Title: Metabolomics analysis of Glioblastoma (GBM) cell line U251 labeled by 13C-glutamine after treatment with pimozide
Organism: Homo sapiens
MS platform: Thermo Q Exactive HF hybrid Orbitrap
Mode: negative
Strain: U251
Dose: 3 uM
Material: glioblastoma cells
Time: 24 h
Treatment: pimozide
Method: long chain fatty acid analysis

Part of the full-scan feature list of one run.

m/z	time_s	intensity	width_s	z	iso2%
662.414	673	8.5e4	1	-	-
683.032	673	1.2e5	2	-	-
508.754	673	2.6e5	5	2	-
262.127	673	9.6e4	3	-	-
372.276	673	1.4e5	2	-	-
633.307	673	2.2e5	5	-	-
605.777	673	8.7e4	3	-	-
637.408	673	1.0e5	3	-	-
530.623	673	7.7e4	3	-	-
565.355	674	1.4e5	3	-	-
541.257	674	1.1e5	1	-	-
610.373	674	2.3e5	7	-	-
481.299	674	2.7e5	3	-	-
283.228	674	1.2e5	3	-	-
628.363	674	2.8e5	3	-	-
223.170	674	2.3e5	4	-	-
513.338	674	1.3e5	2	-	-
212.659	674	1.2e5	1	-	-
291.058	674	1.3e5	2	-	-
614.348	674	3.4e5	3	-	-
769.431	674	1.1e5	3	2	-
528.272	675	5.5e5	2	1	-
512.335	675	4.4e5	2	-	-
470.349	675	4.1e5	3	1	-
281.249	675	3.7e5	4	1	-
327.254	675	2.4e5	4	1	-
484.365	675	2.3e5	5	1	-
629.366	675	1.0e5	3	-	-
552.273	675	3.0e5	2	1	-
715.039	675	1.4e5	2	-	-
743.029	675	9.6e4	3	-	-
585.303	675	3.9e5	2	1	-
615.315	675	1.4e5	1	-	-
661.026	675	1.0e5	2	-	-
695.030	675	9.8e4	5	-	-
292.138	675	8.8e4	3	-	-
511.287	675	2.8e5	3	1	-
513.294	675	1.3e5	1	-	-
711.025	675	1.0e5	1	-	-
611.311	675	1.0e5	1	-	-
693.029	675	9.6e4	3	-	-
733.029	675	1.3e5	2	-	-
669.018	675	1.3e5	2	-	-
777.031	675	9.5e4	1	-	-
721.232	675	9.2e4	2	-	-
267.197	675	9.1e4	3	-	-
497.166	676	2.3e5	6	-	-
745.027	676	7.8e4	3	-	-
610.309	676	3.7e5	2	-	-
404.150	676	3.5e5	3	1	-
701.026	676	1.4e5	5	-	-
285.244	676	1.3e5	2	-	-
542.292	676	9.6e4	1	-	-
677.035	676	9.5e4	1	-	-
365.119	676	8.9e4	2	-	-
607.200	676	1.7e5	5	1	-
651.027	676	1.3e5	2	-	-
466.295	676	1.0e5	2	-	-
212.660	676	9.6e4	2	-	-
583.201	676	7.9e4	1	-	-
247.170	676	7.8e4	6	-	-
631.023	676	1.1e5	1	-	-
491.336	676	9.3e4	1	-	-
454.228	676	1.2e5	2	-	-
622.369	676	1.2e5	2	-	-
557.277	677	1.4e5	1	-	-
393.172	677	8.6e4	2	-	-
655.199	677	1.2e5	1	-	-
687.013	677	8.8e4	6	-	-
485.216	677	1.2e5	2	-	-
631.197	677	2.5e5	3	1	-
602.393	677	1.5e5	2	-	-
223.019	677	8.7e4	6	-	-
420.243	677	7.8e4	2	-	-
295.228	677	2.0e5	2	-	-
675.478	677	9.4e4	2	-	-
386.236	678	2.5e5	3	1	-
212.657	678	1.1e5	1	-	-
689.714	678	1.0e5	6	-	-
554.292	678	1.2e5	3	-	-
530.318	678	1.7e5	2	-	-
395.291	678	1.4e5	2	-	-
715.036	678	1.1e5	1	-	-
493.256	679	2.3e5	22	-	-
450.298	679	1.5e5	2	-	-
495.272	679	5.7e5	14	-	-
459.228	679	9.9e4	2	-	-
585.303	679	3.3e5	8	-	-
255.088	679	2.4e5	7	-	-
695.234	679	1.3e5	3	-	-
327.180	679	3.8e5	7	1	-
257.212	679	2.5e5	5	-	-
596.295	679	1.6e5	4	-	-
407.231	679	3.0e5	3	-	-
284.999	679	1.1e5	1	-	-
212.655	679	1.1e5	2	-	-
400.307	680	3.2e5	2	1	-
665.294	680	3.2e5	15	-	-
601.314	680	1.4e5	4	-	-
393.172	680	9.4e4	2	-	-
386.292	680	4.5e5	3	1	-
533.290	680	3.2e5	3	-	-
408.229	680	1.4e5	1	-	-
586.306	680	1.3e5	4	-	-
505.353	680	3.0e5	3	-	-
613.299	680	1.6e5	7	-	-
679.310	680	4.9e5	14	1	-
443.316	680	2.3e5	3	-	-
469.257	680	1.9e5	8	-	-
319.228	680	1.8e5	3	-	-
213.186	680	1.2e5	2	-	-
595.291	680	4.0e5	13	-	-
333.815	680	1.1e5	2	-	-
281.174	680	1.1e5	3	-	-
478.266	680	1.1e5	3	-	-
211.171	680	8.7e4	3	-	-
491.336	681	1.2e5	2	-	-
423.009	681	1.0e5	1	-	-
506.358	681	9.6e4	2	-	-
328.099	681	1.9e5	4	-	-
399.350	681	1.0e5	2	-	-
322.123	681	3.1e5	3	-	-
699.239	681	3.0e5	7	-	-
492.272	681	1.1e5	3	-	-
349.012	681	8.4e4	2	-	-
457.331	681	1.4e5	2	-	-
436.254	681	9.3e4	3	-	-
630.378	682	5.3e5	3	1	-
319.160	682	7.7e4	2	-	-
635.220	682	1.3e5	10	-	-
517.258	682	8.0e4	3	-	-
479.300	682	3.7e5	3	-	-
313.238	682	2.5e5	3	1	-
525.293	682	5.5e5	14	-	-
666.299	682	1.2e5	7	-	-
700.238	682	8.7e4	1	-	-
404.149	682	7.9e4	2	-	-
648.392	682	1.0e5	2	-	-
460.549	683	1.1e5	7	-	-
474.263	683	4.2e5	17	-	-
545.268	683	4.5e5	13	-	-
435.251	683	1.9e5	16	-	-
294.244	683	1.4e5	3	-	-
509.332	683	1.1e5	2	-	-
480.272	683	1.0e5	3	-	-
340.249	683	1.4e5	2	-	-
520.269	683	1.1e5	6	-	-
662.406	683	1.1e5	2	-	-
494.290	683	1.0e5	4	-	-
351.181	683	7.7e4	2	-	-
354.265	683	8.1e4	2	-	-
519.273	684	8.6e4	2	-	-
552.349	684	9.1e4	2	-	-
577.189	684	2.0e5	9	-	-
538.331	684	9.3e4	1	-	-
311.223	684	8.9e4	2	-	-
293.212	684	2.8e5	3	-	-
537.335	684	2.5e5	1	-	-
739.413	684	2.5e5	2	-	-
612.387	684	1.9e5	2	1	-
216.854	684	1.5e5	5	-	-
638.227	684	1.4e5	4	-	-
538.278	684	1.2e5	7	-	-
527.225	684	9.3e4	1	-	-
551.344	684	3.1e5	4	-	-
740.413	684	9.3e4	2	-	-
397.223	685	4.2e5	3	1	-
383.207	685	3.7e5	3	1	-
725.401	685	1.9e5	2	1	-
305.212	685	8.0e4	2	-	-
578.187	685	7.9e4	3	-	-
267.197	685	1.9e5	4	-	-
574.187	685	7.8e4	2	-	-
464.315	685	1.4e5	4	-	-
606.376	685	1.8e5	4	-	-
582.368	686	1.4e5	2	-	-
462.301	686	7.7e4	2	-	-
592.361	686	2.6e5	4	1	-
563.345	686	1.4e5	3	-	-
283.228	686	1.5e5	12	-	-
478.265	686	1.2e5	9	-	-
506.326	686	1.2e5	2	-	-
437.026	686	8.0e4	1	-	-
248.165	686	8.6e4	2	-	-
570.368	686	1.3e5	3	-	-
626.275	686	1.2e5	3	-	-
663.032	686	9.4e4	2	-	-
609.305	686	2.0e5	11	-	-
529.275	686	1.4e5	4	-	-
225.177	686	1.1e5	2	-	-
552.311	687	1.8e5	3	-	-
224.174	687	2.6e5	3	-	-
356.280	687	1.2e5	3	-	-
516.311	687	9.3e4	2	-	-
636.351	687	8.2e4	2	-	-
528.272	687	4.3e5	5	-	-
556.353	687	1.9e5	3	-	-
342.265	687	1.9e5	3	-	-
604.361	687	8.8e4	3	-	-
212.658	687	8.0e4	2	-	-
